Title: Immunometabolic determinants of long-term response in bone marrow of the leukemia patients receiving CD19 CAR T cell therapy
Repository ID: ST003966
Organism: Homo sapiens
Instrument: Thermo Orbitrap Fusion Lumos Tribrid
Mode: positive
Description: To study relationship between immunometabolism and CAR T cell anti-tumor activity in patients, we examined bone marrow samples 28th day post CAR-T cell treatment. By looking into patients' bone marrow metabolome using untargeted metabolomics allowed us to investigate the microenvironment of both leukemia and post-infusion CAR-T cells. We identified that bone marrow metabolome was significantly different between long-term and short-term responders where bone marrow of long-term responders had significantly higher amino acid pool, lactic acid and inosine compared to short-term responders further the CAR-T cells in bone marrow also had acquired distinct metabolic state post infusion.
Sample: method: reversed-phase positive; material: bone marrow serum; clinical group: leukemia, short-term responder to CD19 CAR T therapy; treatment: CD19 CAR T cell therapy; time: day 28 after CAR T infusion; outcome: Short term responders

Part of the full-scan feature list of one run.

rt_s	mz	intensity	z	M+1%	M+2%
662	821.3646	1.8e6	-	-	-
662	859.5924	1.8e6	-	-	-
662	923.6343	1.8e6	-	-	-
662	577.1592	1.8e6	-	-	-
662	797.5475	1.8e6	-	-	-
662	489.3553	1.7e6	-	-	-
662	402.2488	1.7e6	-	-	-
662	536.1323	1.6e6	-	-	-
662	334.1862	1.6e6	-	-	-
662	439.2306	1.6e6	-	-	-
662	411.1992	1.5e6	-	-	-
662	462.2696	1.5e6	-	-	-
662	448.2905	1.4e6	-	-	-
662	463.3397	1.4e6	-	-	-
662	808.5760	1.4e6	-	-	-
662	827.3704	1.3e6	-	-	-
662	795.8045	1.3e6	-	-	-
662	295.1156	1.3e6	-	-	-
662	504.3168	1.2e6	-	-	-
662	775.5314	1.2e6	-	-	-
662	360.2015	1.1e6	-	-	-
662	774.7382	1.1e6	-	-	-
662	339.1416	1.1e6	-	-	-
662	365.1570	1.1e6	-	-	-
662	775.3662	1.1e6	-	-	-
662	330.2276	1.0e6	-	-	-
662	386.2540	1.0e6	-	-	-
662	672.5260	1.0e6	-	-	-
662	423.1989	9.1e5	-	-	-
662	220.1334	9.0e5	-	-	-
662	729.0056	8.8e5	-	-	-
662	511.2519	8.4e5	-	-	-
662	822.5599	8.3e5	-	-	-
662	140.9957	4.1e6	-	-	-
662	733.5097	3.3e6	-	-	-
662	509.3808	3.3e6	-	-	-
662	792.1475	1.9e6	-	-	-
662	803.5552	1.8e6	-	-	-
662	701.5590	1.8e6	-	-	-
662	397.1835	1.7e6	-	-	-
662	455.2254	1.5e6	-	-	-
662	745.3184	1.4e6	-	-	-
662	879.3585	1.4e6	-	-	-
662	455.3731	1.3e6	-	-	-
662	916.1319	1.2e6	-	-	-
662	952.6516	1.1e6	-	-	-
662	409.2193	1.1e6	-	-	-
662	490.3008	1.1e6	-	-	-
662	484.2550	1.1e6	-	-	-
662	365.1936	1.1e6	-	-	-
662	537.4139	1.0e6	-	-	-
662	355.1731	9.7e5	-	-	-
662	430.2800	9.2e5	-	-	-
662	812.9611	9.1e5	-	-	-
662	490.2809	8.4e5	-	-	-
663	843.0831	1.6e6	2	69	-
663	783.1415	1.4e6	-	-	-
663	750.8504	1.4e6	-	-	-
664	522.5970	2.3e6	-	-	-
664	431.3519	1.8e6	1	45	-
664	830.1714	1.7e6	-	-	-
664	628.4995	1.6e6	-	-	-
664	783.5401	1.4e6	-	-	-
664	453.2463	1.0e6	-	-	-
664	413.2156	8.9e5	-	-	-
664	584.4731	2.1e6	-	-	-
664	143.9809	1.9e6	-	-	-
664	461.3604	1.4e6	-	-	-
664	514.2410	1.2e6	-	-	-
664	215.1178	1.1e6	-	-	-
664	101.0111	9.1e5	-	-	-
664	372.2516	8.2e5	-	-	-
665	497.3431	4.9e6	-	-	-
665	255.6455	2.4e6	2	52	-
665	174.9568	2.3e6	-	-	-
665	540.4466	1.8e6	-	-	-
665	112.5196	1.4e6	-	-	-
665	428.2304	1.3e6	-	-	-
665	216.9812	1.1e6	-	-	-
665	237.1287	8.9e5	-	-	-
665	232.0255	8.5e5	-	-	-
665	689.5210	5.9e6	-	-	-
665	683.5427	5.0e6	-	-	-
665	480.2494	4.7e6	-	-	-
665	429.2286	3.8e6	-	-	-
665	596.3488	2.4e6	-	-	-
665	717.4811	2.0e6	-	-	-
665	537.8893	1.6e6	-	-	-
665	455.7873	1.6e6	-	-	-
665	244.1375	1.5e6	-	-	-
665	785.5875	1.1e6	-	-	-
665	176.9527	1.0e6	-	-	-
665	158.9725	9.6e5	-	-	-
666	239.2371	4.4e6	-	-	-
666	190.0009	4.2e6	-	-	-
666	380.2569	3.8e6	2	58	-
666	442.2712	3.6e6	2	44	-
666	479.2511	2.7e6	-	-	-
666	177.9518	2.7e6	-	-	-
666	236.6318	1.9e6	-	-	-
